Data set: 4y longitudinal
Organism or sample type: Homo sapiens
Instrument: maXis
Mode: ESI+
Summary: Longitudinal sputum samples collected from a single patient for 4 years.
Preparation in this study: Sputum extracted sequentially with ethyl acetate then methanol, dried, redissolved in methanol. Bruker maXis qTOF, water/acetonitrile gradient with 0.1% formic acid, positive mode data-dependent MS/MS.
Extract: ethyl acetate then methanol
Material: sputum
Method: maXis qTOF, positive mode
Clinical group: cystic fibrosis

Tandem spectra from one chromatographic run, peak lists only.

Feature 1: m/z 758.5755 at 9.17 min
peak_mz	relative abundance
758.579	0.11
756.571	0.04
697.469	0.03
625.286	0.03
617.609	0.03
577.523	0.02
478.362	0.02
418.308	0.02
340.294	0.02
338.282	0.04
337.278	0.03
274.097	0.02
216.923	0.03
204.084	0.02
197.975	0.02
186.083	0.03
185.077	0.12
184.075	1.00
168.066	0.04
145.097	0.02
138.054	0.03
124.999	0.02

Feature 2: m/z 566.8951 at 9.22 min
peak_mz	relative abundance
565.366	0.11
558.763	0.10
502.839	0.09
481.222	0.11
467.426	0.11
438.508	0.11
437.217	0.15
414.147	0.10
391.850	0.14
390.871	0.12
322.861	0.13
243.945	0.16
240.936	0.19
239.252	0.14
226.953	1.00
200.921	0.14
177.090	0.11
176.976	0.12
158.967	0.20
129.061	0.12
125.001	0.13
104.109	0.09

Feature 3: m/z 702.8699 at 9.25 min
peak_mz	relative abundance
634.878	0.15
602.535	0.13
547.153	0.14
511.781	0.13
472.915	0.19
439.304	0.17
366.910	0.13
365.173	0.16
365.148	0.15
362.962	0.19
362.929	0.55
362.325	0.16
357.133	0.13
339.299	0.23
279.276	0.17
266.289	0.15
251.257	0.13
226.952	1.00
184.075	0.27
158.964	0.14
155.073	0.13
135.120	0.14

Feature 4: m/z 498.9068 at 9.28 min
peak_mz	relative abundance
496.255	0.17
480.541	0.13
467.245	0.11
463.137	0.06
459.265	0.16
420.828	0.09
378.099	0.05
352.163	0.11
342.877	0.14
322.861	0.12
279.898	0.18
252.135	0.15
243.904	0.10
228.957	0.11
228.061	0.05
226.955	0.58
218.939	0.17
172.120	0.12
165.091	0.14
159.969	0.17
158.966	1.00
123.040	0.13

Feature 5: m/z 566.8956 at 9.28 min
peak_mz	relative abundance
565.265	0.13
500.267	0.24
497.156	0.12
481.226	0.13
478.340	0.15
448.285	0.13
437.900	0.10
366.898	0.18
322.867	0.22
300.884	0.16
291.150	0.17
243.942	0.11
229.026	0.11
227.952	0.11
227.136	0.16
227.037	0.15
226.991	0.11
226.953	1.00
195.096	0.14
164.080	0.17
158.965	0.24
90.979	0.21

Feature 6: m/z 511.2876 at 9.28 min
peak_mz	relative abundance
509.314	0.18
493.546	0.21
492.547	0.20
467.189	0.21
437.829	0.19
403.247	0.18
397.271	0.12
390.190	0.12
361.342	0.17
286.315	0.23
282.311	0.39
259.285	0.16
258.287	0.20
254.290	0.37
240.923	0.14
240.263	0.21
200.949	0.47
190.929	0.23
177.085	0.14
160.947	0.14
158.968	0.19
142.940	1.00

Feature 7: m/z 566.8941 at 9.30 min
peak_mz	relative abundance
564.636	0.10
553.366	0.15
541.789	0.04
528.809	0.09
441.204	0.08
397.243	0.10
362.857	0.10
332.937	0.16
300.891	0.13
282.310	0.16
281.305	0.13
279.156	0.11
241.978	0.09
232.139	0.11
226.953	1.00
184.078	0.07
158.967	0.52
158.908	0.07
137.133	0.19
133.083	0.12
125.004	0.09
105.107	0.15

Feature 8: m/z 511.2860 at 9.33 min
peak_mz	relative abundance
509.326	0.72
508.545	0.78
493.559	0.65
492.558	1.00
442.292	0.41
342.847	0.62
341.239	0.62
312.887	0.71
286.320	0.71
283.338	0.66
282.316	0.82
268.307	0.90
258.277	0.91
244.887	0.91
240.914	0.78
239.967	0.59
181.048	0.50
174.957	0.53
167.988	0.99
158.963	0.68
142.938	0.97
128.953	0.65

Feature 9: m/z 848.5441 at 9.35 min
peak_mz	relative abundance
846.638	0.17
844.616	0.20
799.532	0.16
785.553	0.14
782.579	0.25
781.559	0.70
780.558	1.00
755.769	0.15
740.771	0.19
721.480	0.21
655.171	0.14
639.716	0.15
597.494	0.14
575.503	0.14
534.858	0.15
380.999	0.18
376.301	0.15
368.864	0.14
353.928	0.14
319.306	0.14
184.076	0.50
158.963	0.14

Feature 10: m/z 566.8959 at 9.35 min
peak_mz	relative abundance
565.151	0.22
549.478	0.13
532.366	0.14
524.324	0.21
500.792	0.12
441.300	0.12
441.254	0.14
429.280	0.18
390.863	0.14
366.891	0.13
362.929	0.14
335.218	0.12
332.796	0.15
324.871	0.13
322.854	0.16
308.908	0.16
281.138	0.19
257.140	0.23
226.952	1.00
208.949	0.14
158.967	0.54
124.997	0.15

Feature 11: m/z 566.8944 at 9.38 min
peak_mz	relative abundance
564.253	0.10
525.259	0.08
520.812	0.12
519.999	0.15
449.280	0.11
435.259	0.09
432.834	0.12
419.832	0.11
415.204	0.13
406.917	0.10
369.878	0.13
347.176	0.10
336.929	0.14
240.920	0.08
226.952	1.00
218.100	0.07
185.122	0.11
161.098	0.13
158.965	0.42
146.985	0.12
123.038	0.09
104.107	0.12

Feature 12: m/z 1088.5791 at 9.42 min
peak_mz	relative abundance
1044.595	0.26
1042.620	0.19
974.537	0.22
953.657	0.20
953.609	0.27
928.588	0.21
908.591	0.27
907.595	0.24
906.602	0.27
885.611	0.31
884.616	1.00
816.628	0.22
781.531	0.25
780.599	0.30
726.572	0.21
699.529	0.20
696.343	0.26
608.873	0.19
445.201	0.24
438.091	0.19
425.207	0.21
135.007	0.23

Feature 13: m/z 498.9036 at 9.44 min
peak_mz	relative abundance
497.364	0.07
457.131	0.07
456.123	0.07
454.343	0.07
440.239	0.07
439.263	0.11
395.171	0.07
390.862	0.10
384.850	0.10
366.906	0.09
363.927	0.07
363.035	0.11
362.926	0.09
337.145	0.08
300.898	0.08
294.948	0.08
237.111	0.09
229.276	0.08
227.957	0.12
226.954	1.00
158.967	0.46
150.129	0.10

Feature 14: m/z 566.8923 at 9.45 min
peak_mz	relative abundance
565.307	0.08
564.385	0.09
563.544	0.08
484.366	0.08
481.230	0.06
461.417	0.12
408.456	0.08
380.871	0.08
363.939	0.10
342.906	0.06
298.920	0.08
294.948	0.09
234.913	0.07
227.958	0.10
226.953	1.00
197.083	0.08
179.109	0.10
178.090	0.10
161.020	0.07
158.966	0.31
146.985	0.06
106.113	0.09

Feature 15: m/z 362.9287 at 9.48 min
peak_mz	relative abundance
301.129	0.15
293.136	0.30
290.925	0.03
282.874	0.41
278.980	0.03
271.154	0.17
263.200	0.15
240.053	0.19
238.256	0.32
232.060	0.42
217.131	0.29
158.965	1.00

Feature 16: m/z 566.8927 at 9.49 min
peak_mz	relative abundance
565.385	0.11
564.366	0.12
558.839	0.11
514.455	0.17
505.350	0.12
502.433	0.12
481.252	0.11
462.816	0.11
419.343	0.12
390.859	0.21
345.073	0.13
300.881	0.14
294.945	0.24
254.291	0.13
230.934	0.14
226.956	1.00
211.069	0.11
177.111	0.12
160.972	0.11
159.959	0.12
158.965	0.65
157.112	0.17

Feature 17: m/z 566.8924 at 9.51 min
peak_mz	relative abundance
565.279	0.09
514.446	0.09
463.231	0.13
453.911	0.16
360.322	0.11
341.254	0.09
322.869	0.11
314.894	0.10
300.884	0.10
299.922	0.11
295.222	0.12
294.928	0.11
279.159	0.10
242.920	0.10
226.954	1.00
219.098	0.11
208.952	0.10
204.935	0.13
184.075	0.09
167.110	0.21
158.967	0.72
140.958	0.10

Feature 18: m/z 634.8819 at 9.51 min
peak_mz	relative abundance
620.607	0.13
615.496	0.09
570.795	0.10
510.562	0.09
481.824	0.09
477.327	0.10
431.998	0.10
387.197	0.10
363.942	0.10
362.933	0.14
319.242	0.12
308.901	0.11
294.933	0.11
278.143	0.10
267.291	0.11
266.150	0.10
228.951	0.09
226.953	1.00
226.004	0.10
225.107	0.12
201.053	0.09
158.966	0.48

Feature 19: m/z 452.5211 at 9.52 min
peak_mz	relative abundance
452.524	1.00
450.221	0.08
449.351	0.04
413.264	0.04
410.284	0.02
390.847	0.06
384.308	0.07
383.293	0.07
329.666	0.09
323.871	0.10
291.170	0.08
285.281	0.06
273.914	0.05
263.123	0.06
256.304	0.10
242.286	0.07
226.956	0.06
164.935	0.07
158.963	0.06

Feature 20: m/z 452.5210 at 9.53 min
peak_mz	relative abundance
452.521	1.00
450.770	0.05
449.508	0.03
448.449	0.03
426.214	0.07
413.284	0.07
409.832	0.07
403.215	0.06
393.204	0.06
387.157	0.07
383.290	0.15
377.228	0.08
364.182	0.08
350.369	0.07
340.882	0.08
339.279	0.08
256.282	0.04
242.278	0.07
229.270	0.06
189.088	0.07
135.007	0.05
123.042	0.09

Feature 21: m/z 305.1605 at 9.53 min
peak_mz	relative abundance
305.160	1.00
213.243	0.38
212.240	0.64
91.055	0.29

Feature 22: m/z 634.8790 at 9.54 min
peak_mz	relative abundance
632.736	0.23
632.438	0.16
632.388	0.23
613.572	0.16
581.256	0.16
568.383	0.21
406.246	0.16
390.847	0.20
369.308	0.20
362.941	0.19
337.924	0.20
301.222	0.18
294.945	0.20
291.251	0.16
286.304	0.16
281.131	0.17
271.114	0.15
264.124	0.19
226.953	1.00
217.921	0.17
135.004	0.16
123.080	0.22

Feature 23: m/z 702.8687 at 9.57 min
peak_mz	relative abundance
642.478	0.10
430.920	0.18
415.407	0.13
365.246	0.10
364.934	0.15
364.261	0.10
362.928	0.30
350.250	0.10
340.297	0.16
339.292	0.87
337.275	0.09
298.988	0.12
294.939	0.12
280.264	0.10
253.296	0.11
227.956	0.15
226.953	1.00
219.145	0.11
184.178	0.11
184.074	0.32
158.964	0.31
135.113	0.09

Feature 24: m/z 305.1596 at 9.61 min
peak_mz	relative abundance
305.158	1.00
289.126	0.44
288.162	0.37
275.153	0.42
213.246	0.48
212.246	0.73
189.135	0.31
176.146	0.43
136.114	0.39
91.053	0.15

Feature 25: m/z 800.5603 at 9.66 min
peak_mz	relative abundance
800.570	0.27
797.623	0.12
797.542	0.18
797.499	0.12
757.522	0.15
703.667	0.11
699.534	0.14
678.560	0.12
602.550	0.12
516.922	0.13
489.163	0.12
457.863	0.12
441.299	0.14
244.922	0.12
226.949	0.12
195.006	0.13
184.075	1.00
164.012	0.19
150.132	0.24
144.932	0.11
122.086	0.11
109.103	0.12

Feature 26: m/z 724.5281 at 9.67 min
peak_mz	relative abundance
724.536	0.52
721.592	0.19
682.489	0.20
681.489	0.78
584.506	0.12
577.754	0.12
564.555	0.14
561.534	0.25
501.518	0.10
441.251	0.21
391.863	0.11
279.275	0.10
226.953	0.12
185.076	0.16
184.073	0.13
164.009	1.00
157.169	0.10
150.129	0.13
145.998	0.11
138.978	0.10
120.966	0.35
107.085	0.10

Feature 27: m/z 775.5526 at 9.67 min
peak_mz	relative abundance
773.621	0.15
732.514	0.24
731.512	0.26
721.482	0.13
594.793	0.09
432.465	0.08
405.268	0.07
393.298	0.14
392.289	0.18
387.294	0.18
361.275	0.11
360.348	0.08
307.308	0.08
303.305	0.08
294.308	0.09
226.954	0.11
185.080	0.18
184.075	1.00
164.010	0.39
158.965	0.08
146.000	0.17
129.073	0.08

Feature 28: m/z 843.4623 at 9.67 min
peak_mz	relative abundance
843.465	1.00
809.585	0.51
783.554	0.34
780.547	0.40
740.549	0.36
723.775	0.34
721.482	0.48
698.266	0.35
684.764	0.34
659.549	0.38
612.882	0.36
608.917	0.35
503.160	0.58
457.271	0.60
456.186	0.43
430.902	0.34
413.264	0.36
364.953	0.38
362.935	0.37
229.026	0.32
184.074	0.32
167.105	0.41

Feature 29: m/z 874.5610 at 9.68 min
peak_mz	relative abundance
845.480	0.33
834.589	0.34
817.614	0.34
808.708	0.38
808.615	0.42
807.684	0.33
807.571	0.92
806.569	1.00
739.742	0.37
712.819	0.33
675.808	0.36
645.786	0.44
552.547	0.33
534.540	0.34
532.922	0.41
491.218	0.44
448.386	0.57
401.935	0.33
381.286	0.35
362.923	0.63
278.285	0.74
184.076	0.61

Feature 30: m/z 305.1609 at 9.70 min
peak_mz	relative abundance
305.160	1.00
212.239	0.47
209.159	0.44
172.015	0.52
91.054	0.71

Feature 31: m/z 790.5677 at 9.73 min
peak_mz	relative abundance
788.612	0.12
788.558	0.33
747.487	0.14
735.543	0.12
731.492	0.13
730.480	0.16
729.498	0.10
606.557	0.11
605.548	0.36
583.518	0.09
404.900	0.11
379.912	0.12
369.185	0.10
354.291	0.10
280.285	0.09
238.047	0.10
226.959	0.26
216.929	0.10
186.076	0.10
185.078	0.11
184.076	1.00
146.981	0.14

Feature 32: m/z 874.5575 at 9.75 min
peak_mz	relative abundance
810.435	0.22
809.560	0.23
808.590	0.46
807.656	0.26
807.558	0.44
806.571	1.00
802.562	0.22
675.804	0.24
580.925	0.25
577.524	0.22
575.818	0.22
559.865	0.21
535.533	0.27
534.522	0.47
521.316	0.22
516.520	0.26
464.882	0.22
430.925	0.23
409.240	0.27
278.299	0.23
264.268	0.24
146.058	0.22

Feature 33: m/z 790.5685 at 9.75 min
peak_mz	relative abundance
788.561	0.30
735.555	0.13
731.495	0.21
730.492	0.12
729.495	0.14
629.788	0.12
606.551	0.14
605.562	0.19
603.529	0.15
583.903	0.12
447.910	0.13
361.281	0.12
352.280	0.25
263.123	0.12
241.192	0.11
226.960	0.26
200.957	0.13
185.079	0.13
184.074	1.00
158.963	0.11
146.985	0.12
137.136	0.11

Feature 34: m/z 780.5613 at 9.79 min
peak_mz	relative abundance
780.561	0.51
737.551	0.16
723.527	0.31
722.486	0.16
721.495	0.23
638.561	0.21
597.491	0.31
590.244	0.17
447.335	0.23
392.297	0.27
388.301	0.17
387.293	0.76
361.275	0.36
338.281	0.22
337.273	0.23
226.956	0.26
192.003	0.16
184.075	1.00
171.119	0.25
164.006	0.16
146.979	0.21
90.977	0.16

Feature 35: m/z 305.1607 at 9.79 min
peak_mz	relative abundance
305.164	1.00
290.169	0.17
212.993	0.17
212.267	0.23
191.116	0.06
91.053	0.44

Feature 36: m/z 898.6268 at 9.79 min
peak_mz	relative abundance
898.629	1.00
896.575	0.26
835.705	0.26
834.622	0.41
827.590	0.30
798.637	0.28
781.553	0.31
774.979	0.34
748.772	0.26
746.531	0.36
728.817	0.29
708.749	0.27
698.540	0.26
440.866	0.32
430.912	0.41
421.109	0.35
420.885	0.26
315.236	0.29
243.951	0.26
202.991	0.25
200.956	0.46
150.132	0.28

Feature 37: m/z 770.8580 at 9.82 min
peak_mz	relative abundance
768.599	0.18
768.562	0.09
767.568	0.14
731.488	0.13
673.809	0.10
631.773	0.10
631.598	0.11
629.550	0.15
510.557	0.09
463.236	0.09
430.918	0.20
389.306	0.10
362.927	0.36
335.236	0.09
294.941	0.18
226.952	0.71
195.004	0.12
184.074	1.00
164.010	0.17
150.127	0.09
146.981	0.10
124.122	0.14

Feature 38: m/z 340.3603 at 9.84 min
peak_mz	relative abundance
340.360	1.00
338.359	0.39
326.178	0.46
257.270	0.41
250.255	0.32
244.119	0.28
228.232	0.39
223.093	0.42
214.212	0.14
212.212	0.54
207.897	0.05
144.140	0.35
130.158	0.44
128.109	0.20
124.999	0.25
121.103	0.38
112.121	0.41
105.884	0.17
102.093	0.33
98.095	0.45

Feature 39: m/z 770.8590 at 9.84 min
peak_mz	relative abundance
768.574	0.17
735.651	0.06
731.490	0.07
711.503	0.07
709.506	0.06
708.511	0.13
661.744	0.08
629.560	0.11
562.193	0.06
540.803	0.09
505.354	0.07
434.923	0.07
430.917	0.16
362.930	0.24
294.939	0.10
228.957	0.07
226.954	0.39
184.075	1.00
164.015	0.07
158.964	0.08
106.076	0.07
104.104	0.07

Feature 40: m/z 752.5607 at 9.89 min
peak_mz	relative abundance
752.563	0.46
750.546	0.47
709.507	0.35
708.504	0.45
707.502	0.32
613.550	0.35
612.536	0.31
611.537	0.34
587.545	0.53
570.867	0.25
540.289	0.25
441.244	0.29
392.304	0.27
365.295	0.25
363.291	0.34
362.277	0.49
361.275	1.00
305.135	0.26
294.317	0.27
226.955	0.34
164.006	0.87
151.143	0.29

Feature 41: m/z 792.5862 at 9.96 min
peak_mz	relative abundance
792.587	0.32
790.508	0.15
735.530	0.14
734.514	0.13
731.486	0.15
723.558	0.22
722.552	0.20
664.466	0.12
611.567	0.15
611.257	0.12
606.560	0.32
605.551	0.19
588.548	0.18
572.308	0.13
434.915	0.15
341.331	0.14
321.333	0.12
317.913	0.15
265.971	0.13
184.075	1.00
166.062	0.12
146.984	0.12

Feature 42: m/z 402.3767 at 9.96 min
peak_mz	relative abundance
402.379	0.65
400.407	0.07
375.283	0.08
360.325	0.09
314.209	0.06
312.328	0.06
229.105	0.12
226.950	0.11
158.968	0.16
153.062	0.10
151.131	0.10
151.101	0.11
150.092	1.00
133.092	0.11
132.081	0.22
129.988	0.37
123.082	0.11
120.095	0.14
119.090	0.13
107.104	0.10
105.076	0.08
103.056	0.10

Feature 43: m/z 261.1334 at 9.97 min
peak_mz	relative abundance
261.133	1.00
259.119	0.32
246.116	0.35

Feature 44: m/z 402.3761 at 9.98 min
peak_mz	relative abundance
402.377	0.38
400.307	0.10
384.378	0.11
347.265	0.08
297.130	0.12
283.257	0.14
241.084	0.12
187.068	0.12
158.961	0.16
151.096	0.20
150.091	1.00
148.112	0.16
133.092	0.15
132.081	0.05
129.988	0.12
105.070	0.25
103.052	0.13
99.115	0.12

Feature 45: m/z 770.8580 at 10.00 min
peak_mz	relative abundance
768.608	0.12
768.569	0.29
731.517	0.09
710.520	0.19
709.513	0.09
631.593	0.10
629.539	0.20
611.540	0.11
430.912	0.32
413.262	0.09
362.928	0.38
307.975	0.09
294.943	0.15
265.965	0.09
226.954	0.65
184.074	1.00
158.966	0.14
146.982	0.13
146.003	0.10
135.118	0.09
125.003	0.09
118.004	0.10

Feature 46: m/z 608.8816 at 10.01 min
peak_mz	relative abundance
606.886	0.12
606.459	0.12
576.891	0.14
562.849	0.11
402.828	0.13
337.031	0.12
336.931	0.19
327.342	0.12
270.980	0.13
268.962	0.12
265.965	0.15
264.183	0.12
261.141	0.12
253.115	0.12
241.919	0.11
226.954	0.18
200.953	1.00
135.002	0.15
132.991	0.12
129.990	0.15
116.107	0.15
116.079	0.12

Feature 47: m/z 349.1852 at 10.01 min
peak_mz	relative abundance
349.181	1.00
335.171	0.11
319.132	0.10
233.269	0.04
184.075	0.24

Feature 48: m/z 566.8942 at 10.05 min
peak_mz	relative abundance
564.409	0.06
564.328	0.06
492.547	0.05
478.915	0.06
467.559	0.06
458.851	0.07
362.922	0.05
307.297	0.06
299.302	0.09
294.944	0.12
282.320	0.06
282.297	0.07
228.957	0.06
227.952	0.08
227.049	0.07
226.954	1.00
178.978	0.07
177.093	0.07
165.096	0.05
162.945	0.06
158.965	0.28
135.118	0.06

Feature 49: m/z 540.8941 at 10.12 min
peak_mz	relative abundance
539.313	0.18
538.612	0.23
537.581	0.17
498.452	0.19
471.332	0.16
471.241	0.15
359.053	0.17
310.147	0.18
270.977	0.18
254.294	0.15
226.954	0.19
203.059	0.17
201.959	0.29
200.953	1.00
199.001	0.18
197.972	0.19
158.962	0.17
136.005	0.18
135.004	0.50
132.984	0.20
129.992	0.23
90.977	0.22

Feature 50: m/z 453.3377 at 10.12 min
peak_mz	relative abundance
451.315	0.30
451.256	0.39
435.222	0.23
411.331	0.39
385.190	0.27
367.219	0.28
362.850	0.23
350.388	0.46
344.855	0.43
341.290	0.39
315.151	0.24
306.175	0.25
300.284	0.24
252.881	0.31
249.110	0.32
197.975	0.27
187.037	1.00
158.973	0.46
135.002	0.41

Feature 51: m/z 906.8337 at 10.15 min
peak_mz	relative abundance
838.544	0.35
835.677	0.77
805.790	0.35
778.618	0.36
776.595	0.51
772.593	0.40
772.544	0.37
772.532	0.37
770.615	0.45
768.605	0.41
700.287	0.35
627.553	0.36
566.895	0.64
498.908	1.00
467.258	0.36
430.919	0.96
362.933	0.54
304.082	0.41
226.955	0.81
184.081	0.34
158.973	0.43
134.995	0.43

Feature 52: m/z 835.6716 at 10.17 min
peak_mz	relative abundance
835.679	0.57
814.519	0.23
777.598	0.22
776.613	0.37
772.560	0.41
767.555	0.27
766.578	0.41
709.518	0.24
651.535	0.26
649.488	0.22
569.831	0.22
430.917	1.00
383.302	0.24
362.933	0.70
294.942	0.37
293.999	0.22
226.955	0.63
207.995	0.41
184.079	0.55
176.984	0.24
158.968	0.23
135.011	0.22

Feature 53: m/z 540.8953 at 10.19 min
peak_mz	relative abundance
538.590	0.24
538.362	0.13
537.589	0.13
520.603	0.17
497.289	0.13
475.290	0.14
322.876	0.18
270.996	0.14
265.978	0.16
265.131	0.18
230.931	0.16
226.960	0.14
200.953	1.00
197.976	0.18
174.962	0.20
158.965	0.29
149.024	0.16
141.136	0.18
135.023	0.23
135.000	0.15
132.984	0.13
129.992	0.15

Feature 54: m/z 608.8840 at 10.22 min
peak_mz	relative abundance
605.426	0.10
590.645	0.09
520.585	0.08
442.162	0.09
390.883	0.08
363.286	0.08
356.197	0.08
347.254	0.10
336.928	0.19
307.189	0.08
284.307	0.11
270.978	0.18
267.994	0.17
265.966	0.22
226.954	0.35
221.979	0.08
202.000	0.08
201.960	0.10
200.988	0.08
200.953	1.00
135.001	0.18
129.987	0.09

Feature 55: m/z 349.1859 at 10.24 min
peak_mz	relative abundance
349.185	1.00
347.254	0.11
332.215	0.20
290.047	0.16
262.255	0.20
185.081	0.23
184.077	0.19
166.059	0.19

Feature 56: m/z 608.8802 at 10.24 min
peak_mz	relative abundance
538.583	0.15
494.196	0.15
446.918	0.16
420.864	0.15
404.923	0.17
330.925	0.16
305.243	0.16
301.216	0.16
280.114	0.19
279.156	0.15
270.975	0.22
268.944	0.16
266.150	0.18
232.091	0.15
227.967	0.16
226.953	0.23
200.953	1.00
173.001	0.20
158.958	0.16
135.005	0.19
129.983	0.19
95.089	0.15

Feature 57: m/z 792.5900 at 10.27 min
peak_mz	relative abundance
792.597	0.26
769.631	0.13
767.573	0.11
735.548	0.13
733.525	0.15
724.541	0.43
723.547	0.14
698.540	0.11
609.512	0.11
605.553	0.22
597.509	0.13
589.588	0.12
528.676	0.10
381.963	0.12
310.937	0.14
236.970	0.11
226.952	0.26
210.973	0.11
185.077	0.11
184.074	1.00
162.960	0.13
146.980	0.11

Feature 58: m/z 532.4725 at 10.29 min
peak_mz	relative abundance
532.472	1.00
530.412	0.15
523.864	0.16
476.114	0.11
466.286	0.16
423.387	0.09
372.873	0.26
362.872	0.29
350.388	0.16
331.193	0.20
329.247	0.29
327.044	0.32
306.991	0.22
298.923	0.22
292.237	0.18
262.126	0.18
242.923	0.18
237.111	0.20
226.956	0.20
200.962	0.36
135.002	0.29
107.964	0.28

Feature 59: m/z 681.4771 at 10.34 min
peak_mz	relative abundance
679.459	0.27
634.853	0.17
541.252	0.18
473.924	0.20
445.437	0.19
408.496	0.16
375.186	0.23
353.153	0.16
275.124	0.19
270.980	0.22
265.968	0.24
229.120	0.15
225.074	0.17
200.948	0.15
158.966	0.58
150.136	0.15
133.067	0.21
123.122	0.18
121.092	0.18
120.089	0.30
119.088	1.00
115.056	0.17

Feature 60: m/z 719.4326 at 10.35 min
peak_mz	relative abundance
719.433	1.00
716.586	0.05
688.456	0.05
635.540	0.05
506.872	0.05
482.353	0.04
450.842	0.04
447.914	0.04
362.924	0.05
336.934	0.05
330.889	0.05
310.961	0.04
310.919	0.04
293.296	0.05
242.960	0.05
242.929	0.09
237.148	0.05
226.951	0.19
185.074	0.06
184.074	0.38
158.961	0.08
120.969	0.05

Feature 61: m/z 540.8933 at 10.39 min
peak_mz	relative abundance
539.308	0.21
538.856	0.25
537.582	0.23
505.341	0.20
446.904	0.23
336.932	0.19
328.179	0.21
288.894	0.26
282.274	0.19
273.061	0.22
270.993	0.22
269.266	0.24
266.982	0.24
250.160	0.20
221.985	0.24
203.031	0.24
200.954	1.00
200.025	0.22
199.982	0.29
158.966	0.20
135.006	0.43
103.955	0.22

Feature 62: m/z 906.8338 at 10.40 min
peak_mz	relative abundance
835.682	0.41
769.593	0.48
768.600	0.75
768.494	0.27
766.586	0.25
761.827	0.27
707.500	0.25
697.525	0.28
692.855	0.27
685.801	0.26
634.900	0.41
565.572	0.29
499.893	0.27
498.909	0.51
430.918	1.00
362.927	0.77
294.940	0.51
283.033	0.31
276.939	0.30
261.170	0.26
226.957	0.44
217.096	0.28

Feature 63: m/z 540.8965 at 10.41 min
peak_mz	relative abundance
538.586	0.12
475.306	0.15
447.901	0.16
405.917	0.12
338.949	0.12
336.927	0.45
303.233	0.19
295.150	0.13
282.317	0.16
271.990	0.20
270.981	0.32
268.953	0.13
268.017	0.12
267.991	0.12
266.965	0.15
265.962	0.29
254.298	0.12
201.952	0.18
200.954	1.00
159.034	0.15
158.961	0.13
135.004	0.14
